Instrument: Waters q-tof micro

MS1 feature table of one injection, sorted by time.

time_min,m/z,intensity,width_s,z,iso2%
4.56,538.515,1.6e3,1,-,-
4.57,804.593,3.5e3,2,-,-
4.57,696.568,1.3e3,1,-,-
4.57,932.624,8.7e3,3,1,-
4.57,690.553,2.0e3,2,-,-
4.57,736.564,1.5e3,2,-,-
4.57,768.872,8.4e3,2,-,-
4.57,819.590,3.0e3,2,-,-
4.57,769.038,2.4e3,1,-,-
4.57,937.582,2.2e3,3,1,-
4.57,858.549,1.7e3,2,-,-
4.58,815.557,3.2e3,5,-,-
4.58,704.530,2.5e3,2,-,-
4.58,809.579,1.8e3,2,-,-
4.58,538.520,4.2e3,2,1,-
4.58,882.598,2.1e3,3,1,-
4.58,934.632,2.0e3,2,-,-
4.58,704.582,1.7e3,1,-,-
4.58,782.613,1.6e3,3,-,-
4.59,844.595,2.5e3,4,1,-
4.59,765.527,1.4e3,3,-,-
4.59,863.625,2.4e3,1,-,-
4.59,756.533,5.2e3,3,1,-
4.59,839.563,4.7e3,4,-,-
4.59,722.581,4.6e3,3,-,-
4.59,718.823,2.1e3,3,-,-
4.60,848.542,2.3e3,2,1,-
4.60,900.573,1.3e3,3,-,-
4.60,848.562,4.8e3,3,-,-
4.60,908.612,2.2e3,2,1,-
4.60,690.505,1.5e3,4,-,-
4.60,849.624,1.4e3,2,-,-
4.60,911.565,5.1e3,2,1,18
4.60,731.612,2.6e3,1,-,-
4.60,868.651,1.3e3,3,-,-
4.61,540.536,7.2e3,2,1,-
4.61,872.563,2.6e3,2,1,49
4.61,798.527,1.5e3,2,-,-
4.61,627.536,3.6e3,6,-,-
4.61,818.625,2.3e3,2,-,-
